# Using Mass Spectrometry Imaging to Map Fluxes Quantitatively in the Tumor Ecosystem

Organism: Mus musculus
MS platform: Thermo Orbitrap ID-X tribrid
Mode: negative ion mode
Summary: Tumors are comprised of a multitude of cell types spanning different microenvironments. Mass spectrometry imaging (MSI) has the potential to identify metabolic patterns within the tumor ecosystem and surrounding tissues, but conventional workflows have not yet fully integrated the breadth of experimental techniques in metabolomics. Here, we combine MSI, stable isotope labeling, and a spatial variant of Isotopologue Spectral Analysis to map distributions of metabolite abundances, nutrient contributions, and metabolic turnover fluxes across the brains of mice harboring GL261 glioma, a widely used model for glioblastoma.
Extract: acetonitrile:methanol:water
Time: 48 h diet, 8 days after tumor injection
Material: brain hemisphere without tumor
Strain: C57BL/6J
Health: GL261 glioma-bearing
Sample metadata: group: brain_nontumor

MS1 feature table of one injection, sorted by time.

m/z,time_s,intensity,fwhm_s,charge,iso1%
263.476,478,4.2e3,10,-,-
281.051,478,3.6e3,10,-,-
243.062,478,3.5e3,12,-,-
80.975,478,2.0e3,15,-,-
160.949,478,1.9e3,44,-,-
587.938,478,1.8e3,8,-,-
263.041,478,1.6e3,12,-,-
143.915,478,1.5e3,35,-,-
742.067,480,1.6e4,8,1,27
262.963,480,1.1e4,10,-,-
104.043,480,1.0e4,69,-,-
505.972,480,7.9e3,8,-,-
116.927,480,7.5e3,17,-,-
90.971,480,5.4e3,44,-,-
272.883,480,4.9e3,40,-,-
281.249,480,4.3e3,48,-,-
77.970,480,3.5e3,15,-,-
543.935,480,3.0e3,10,-,-
147.030,480,2.9e3,17,-,-
349.054,480,2.9e3,13,-,-
255.229,480,2.6e3,29,-,-
583.965,480,2.5e3,12,-,-
341.109,480,2.5e3,13,-,-
116.959,480,2.4e3,8,-,-
340.940,480,2.4e3,17,-,-
162.982,480,2.1e3,8,-,-
549.939,480,1.7e3,12,-,-
565.955,480,1.7e3,10,-,-
308.978,480,1.5e3,10,-,-
236.024,482,1.8e4,10,-,-
173.009,482,1.1e4,19,-,-
94.979,482,6.2e3,13,-,-
247.057,482,5.5e3,8,-,-
189.003,482,4.9e3,15,-,-
270.812,482,4.9e3,55,-,-
190.036,482,3.9e3,8,-,-
166.957,482,3.8e3,11,-,-
304.078,482,3.7e3,10,-,-
309.506,482,3.5e3,10,-,-
229.047,482,3.4e3,10,-,-
203.104,482,3.1e3,10,-,-
105.936,482,3.0e3,19,-,-
80.965,482,3.0e3,13,-,-
113.036,482,2.0e3,21,-,-
235.046,482,1.8e3,10,-,-
196.929,482,1.8e3,10,-,-
228.932,482,1.5e3,13,-,-
89.024,484,2.6e4,21,-,-
88.987,484,1.8e4,6,-,-
285.067,484,1.6e4,9,1,22
151.037,484,6.7e3,9,-,-
356.990,484,2.1e3,21,-,-
236.105,484,1.5e3,56,-,-
443.017,486,3.4e3,9,-,-
91.040,486,3.4e3,25,-,-
285.064,486,2.7e3,9,-,-
227.202,486,2.1e3,54,-,-
165.040,486,1.9e3,15,-,-
84.009,486,1.6e3,9,-,-
88.987,488,3.2e4,15,-,-
325.065,488,3.0e4,9,1,13
112.052,488,2.3e4,17,-,-
128.035,488,2.2e4,44,1,7
401.060,488,2.0e4,9,1,13
563.112,488,1.3e4,9,1,25
262.953,488,1.2e4,13,-,-
393.079,488,1.1e4,8,-,-
166.054,488,1.1e4,13,-,-
226.942,488,1.1e4,11,-,-
403.009,488,1.1e4,9,-,-
151.540,488,1.0e4,6,-,-
206.968,488,8.2e3,9,-,-
370.978,488,7.2e3,11,-,-
173.495,488,6.4e3,9,-,-
85.029,488,6.0e3,11,-,-
347.047,488,5.7e3,9,-,-
265.057,488,5.7e3,11,-,-
157.123,488,5.6e3,25,-,-
443.061,488,5.5e3,9,-,-
96.009,488,5.4e3,11,-,-
629.157,488,5.3e3,8,-,-
402.011,488,5.0e3,9,-,-
98.025,488,4.6e3,9,-,-
121.041,488,4.6e3,15,-,-
511.059,488,4.1e3,8,-,-
445.016,488,4.0e3,8,-,-
200.056,488,3.9e3,8,-,-
111.009,488,3.5e3,8,-,-
513.023,488,3.4e3,8,-,-
244.953,488,3.2e3,15,-,-
75.771,488,3.0e3,9,-,-
251.041,488,2.7e3,19,-,-
116.072,488,2.7e3,33,-,-
341.039,488,2.6e3,8,-,-
241.083,488,2.5e3,9,-,-
97.041,488,2.5e3,19,-,-
226.036,488,2.4e3,8,-,-
219.051,488,2.3e3,9,-,-
423.032,488,2.1e3,8,-,-
295.031,488,2.1e3,17,-,-
385.065,488,2.0e3,9,-,-
423.042,488,2.0e3,9,-,-
282.963,488,1.8e3,11,-,-
155.002,488,1.8e3,57,-,-
244.046,488,1.5e3,8,-,-
228.950,488,1.5e3,8,-,-
295.067,490,2.8e4,8,1,11
274.981,490,2.2e4,9,1,5
205.035,490,1.3e4,9,-,-
129.019,490,1.3e4,11,-,-
633.127,490,4.1e3,9,-,-
184.982,490,4.1e3,11,-,-
249.062,490,4.0e3,9,-,-
90.028,490,3.9e3,17,-,-
174.012,490,3.7e3,9,-,-
144.975,490,3.6e3,13,-,-
148.040,490,3.3e3,13,-,-
210.972,490,3.3e3,9,-,-
275.089,490,3.2e3,8,-,-
288.950,490,3.0e3,11,-,-
162.982,490,2.7e3,15,-,-
652.046,490,2.6e3,9,-,-
186.965,490,2.5e3,8,-,-
171.910,490,2.1e3,8,-,-
221.030,490,2.1e3,9,-,-
155.046,490,2.0e3,8,-,-
277.057,490,1.9e3,8,-,-
129.056,490,1.9e3,19,-,-
116.959,490,1.7e3,15,-,-
202.079,490,1.6e3,42,-,-
102.020,490,1.6e3,11,-,-
305.069,492,1.8e4,9,2,24
667.064,492,7.9e3,9,1,27
588.074,492,7.2e3,9,1,20
501.030,492,2.8e3,8,-,-
118.942,492,2.8e3,17,-,-
105.019,492,2.6e3,13,-,-
479.048,494,1.8e4,9,1,11
360.950,494,1.3e4,11,-,-
289.068,494,5.5e3,8,-,-
261.073,494,4.8e3,10,-,-
312.901,494,4.3e3,6,-,-
272.934,494,4.1e3,6,-,-
787.112,494,4.1e3,8,-,-
270.925,494,3.7e3,8,-,-
333.029,494,3.6e3,8,-,-
174.938,494,3.4e3,11,-,-
294.906,494,3.3e3,10,-,-
256.906,494,3.0e3,8,-,-
380.015,494,2.3e3,9,-,-
212.913,494,2.2e3,8,-,-
314.889,494,1.8e3,8,-,-
194.937,495,4.1e3,13,-,-
97.959,495,2.6e3,10,-,-
200.953,495,1.8e3,10,-,-
79.957,497,2.8e4,17,-,-
98.956,497,2.6e4,10,-,-
94.990,497,1.8e4,6,-,-
138.935,497,8.6e3,8,-,-
98.964,497,4.0e3,13,-,-
265.020,497,3.8e3,11,-,-
79.957,497,3.6e3,11,-,-
196.932,497,2.9e3,8,-,-
272.917,497,2.7e3,10,-,-
314.880,497,2.7e3,17,-,-
154.966,497,2.2e3,21,-,-
166.975,499,9.2e3,8,-,-
448.889,499,5.0e3,11,-,-
176.926,499,4.1e3,10,-,-
187.025,499,2.4e3,8,-,-
87.003,499,2.3e3,23,-,-
393.034,499,2.1e3,10,-,-
350.914,501,2.3e4,46,-,-
94.990,501,2.3e4,44,-,-
350.910,501,9.8e3,8,-,-
86.974,501,9.2e3,6,-,-
550.828,501,5.4e3,27,-,-
353.005,501,3.4e3,10,-,-
94.990,501,3.4e3,38,-,-
372.890,501,3.1e3,21,-,-
74.992,501,2.2e3,10,-,-
450.876,501,2.1e3,11,-,-
74.025,501,1.5e3,11,-,-
196.939,503,3.0e4,23,-,-
214.937,503,1.5e4,63,1,13
702.845,503,4.7e3,13,-,-
726.788,503,4.4e3,11,-,-
374.867,503,4.4e3,11,-,-
724.835,503,2.8e3,46,-,-
203.020,503,2.8e3,10,-,-
148.965,503,2.5e3,8,-,-
626.842,503,2.3e3,31,-,-
148.040,503,2.2e3,13,-,-
538.854,503,1.8e3,33,-,-
158.925,503,1.8e3,15,-,-
96.009,503,1.7e3,37,-,-
78.966,503,1.4e3,10,-,-
548.868,505,1.2e4,37,-,-
726.798,505,7.3e3,33,-,-
173.494,505,6.1e3,29,-,-
